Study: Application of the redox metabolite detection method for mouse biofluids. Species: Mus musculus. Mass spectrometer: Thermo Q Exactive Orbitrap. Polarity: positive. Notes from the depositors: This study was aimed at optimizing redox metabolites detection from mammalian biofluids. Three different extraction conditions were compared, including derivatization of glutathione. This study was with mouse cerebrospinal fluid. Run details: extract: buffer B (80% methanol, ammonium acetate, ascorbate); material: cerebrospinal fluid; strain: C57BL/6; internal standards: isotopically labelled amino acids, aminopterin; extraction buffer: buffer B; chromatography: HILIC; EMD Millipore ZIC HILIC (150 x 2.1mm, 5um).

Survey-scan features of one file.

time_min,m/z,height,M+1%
16.12,139.123,6.1e5,-
16.12,114.091,4.8e5,-
16.14,139.018,1.2e5,-
16.19,128.953,7.3e5,-
16.22,284.196,1.1e5,-
16.29,114.091,4.6e5,-
16.39,114.091,4.8e5,-
16.47,74.096,3.7e6,-
16.65,74.096,4.1e6,-
16.65,139.123,6.4e5,-
16.65,339.263,1.9e5,-
16.67,114.091,4.5e5,-
16.75,74.096,3.4e6,-
16.82,74.096,3.7e6,-
16.82,128.953,6.6e5,-
16.87,114.091,4.6e5,-
16.87,139.018,9.2e4,-
16.92,139.123,6.3e5,-
16.95,74.096,3.7e6,-
16.95,128.953,6.2e5,-
17.00,114.091,4.6e5,-
17.07,139.123,5.8e5,-
17.25,114.091,4.7e5,-
17.25,130.159,3.1e5,-
17.25,139.018,9.2e4,-
17.38,128.953,6.3e5,-
17.38,139.123,6.1e5,-
17.43,143.039,2.7e5,5
17.45,139.018,8.5e4,-
17.50,139.123,5.6e5,-
17.60,351.937,9.9e4,-
17.63,114.091,4.2e5,-
17.63,139.018,8.4e4,-
17.65,139.123,6.1e5,-
17.80,273.960,1.0e5,-
18.00,114.091,4.8e5,-
18.08,128.953,6.4e5,-
18.10,74.096,3.1e6,5
18.13,139.123,6.6e5,-
18.18,139.018,9.0e4,-
18.18,274.994,8.9e4,-
18.20,374.903,1.6e5,-
18.28,128.953,7.2e5,-
18.36,128.953,7.3e5,-
18.36,194.084,1.2e5,-
18.38,233.967,9.1e4,-
18.41,198.001,1.7e5,-
18.41,197.017,1.4e5,-
18.46,74.096,3.2e6,-
18.48,139.018,8.3e4,-
18.51,128.953,8.1e5,-
18.61,114.091,5.8e5,-
18.61,135.101,4.9e5,-
18.61,143.039,4.0e5,-
18.61,139.018,9.7e4,-
18.61,120.023,8.6e4,-
18.66,128.953,9.8e5,2
18.68,297.959,1.0e5,-
18.76,274.944,1.1e5,-
18.78,139.123,5.0e5,-
18.78,296.925,1.8e5,-
18.83,128.953,1.1e6,-
18.91,74.096,3.0e6,-
18.91,139.123,6.9e5,-
19.01,128.953,1.8e6,-
19.03,218.948,1.3e5,-
19.03,362.897,9.4e4,-
19.06,202.921,2.4e5,-
19.06,186.944,9.6e4,-
19.11,268.893,1.1e5,-
19.14,74.096,2.6e6,-
19.16,308.885,1.2e5,-
19.16,374.857,8.8e4,-
19.19,180.964,1.6e5,-
19.21,414.849,8.5e4,-
19.24,74.096,2.9e6,-
19.24,139.123,6.8e5,-
19.24,114.091,4.9e5,-
19.24,286.928,9.4e4,-
19.24,484.895,8.3e4,-
19.26,128.953,6.8e6,-
19.31,139.123,5.4e5,-
19.41,168.946,1.2e6,-
19.46,128.953,1.4e7,-
19.46,813.774,9.3e4,-
19.51,114.091,4.7e5,-
19.51,594.801,9.5e4,-
19.54,425.286,8.1e4,-
19.56,720.774,1.9e5,-
19.56,698.791,1.9e5,-
19.56,764.737,1.6e5,-
19.56,782.773,1.5e5,-
19.56,605.791,1.4e5,-
19.56,128.948,1.2e5,-
19.56,822.792,1.1e5,-
19.56,623.828,1.0e5,-
19.56,771.782,9.2e4,-
19.56,718.801,9.0e4,-
19.59,358.892,2.3e5,-
19.59,130.958,1.2e5,-
19.59,499.827,1.0e5,-
19.59,760.791,1.0e5,-
19.59,749.800,8.3e4,-
19.59,906.775,8.2e4,-
19.61,114.091,4.8e5,-
19.61,402.881,3.1e5,-
19.61,570.846,1.5e5,-
19.64,318.899,4.9e5,-
19.64,804.757,1.7e5,-
19.64,486.864,1.4e5,-
19.64,738.810,1.1e5,-
19.64,464.882,1.1e5,-
19.64,235.921,1.0e5,-
19.64,634.819,9.5e4,-
19.64,833.784,9.2e4,-
19.64,466.841,8.9e4,-
19.64,864.783,8.2e4,-
19.66,168.946,1.9e6,-
19.66,139.123,4.9e5,-
19.66,135.101,4.2e5,-
19.66,508.846,2.3e5,-
19.66,654.828,1.4e5,-
19.66,128.958,1.1e5,-
19.69,128.953,1.8e7,1
19.69,552.810,6.8e5,-
19.69,486.838,6.7e5,-
19.69,252.928,3.0e5,-
19.69,314.902,2.8e5,-
19.69,592.801,2.7e5,-
19.69,676.809,1.9e5,-
19.69,420.866,1.6e5,-
19.69,212.032,1.1e5,-
19.69,844.774,9.8e4,-
19.69,398.884,9.7e4,-
19.69,667.792,8.3e4,-
19.71,234.917,3.7e6,-
19.71,274.910,3.0e6,-
19.71,340.881,1.5e6,3
19.71,380.874,1.1e6,-
19.71,446.845,1.0e6,5
19.71,208.938,4.2e5,-
19.71,658.773,3.8e5,8
19.71,424.863,3.4e5,-
19.71,636.792,3.0e5,-
19.71,530.828,2.8e5,-
19.71,541.819,1.5e5,-
19.71,698.764,1.3e5,-
19.71,354.894,1.2e5,-
19.71,128.957,1.0e5,-
19.71,561.828,9.9e4,-
19.71,711.755,8.1e4,-
19.74,296.917,2.7e5,-
19.74,581.837,8.8e4,-
19.76,128.949,1.3e5,-
19.79,614.809,2.3e5,-
19.79,826.738,1.2e5,-
19.81,114.091,5.2e5,-
19.81,592.827,2.3e5,-
19.81,128.949,1.3e5,-
19.81,729.792,1.1e5,-
19.81,583.810,9.3e4,-
19.84,742.756,1.2e5,-
19.89,234.077,1.9e5,-
19.89,316.187,9.8e4,-
19.91,114.091,4.8e5,-
19.91,625.786,8.5e4,46
19.94,74.096,3.0e6,-
19.99,139.123,5.8e5,-
20.04,113.107,3.8e5,-
20.12,114.091,4.9e5,-
20.14,74.096,3.0e6,-
20.14,356.855,1.3e5,-
20.17,396.848,1.0e5,-
20.19,290.884,2.2e5,-
20.22,144.927,8.6e5,-
20.22,250.891,2.6e5,-
20.27,184.920,1.4e5,-
20.32,135.101,3.6e5,-
20.34,114.091,4.8e5,-
20.37,144.927,1.1e6,-
20.37,146.925,9.1e4,-
20.37,306.857,8.0e4,-
20.49,266.865,1.2e5,-
20.52,160.901,5.0e5,-
20.62,74.096,2.9e6,-
20.64,139.123,5.1e5,-
20.64,176.875,8.3e4,-
20.77,128.953,7.7e5,-
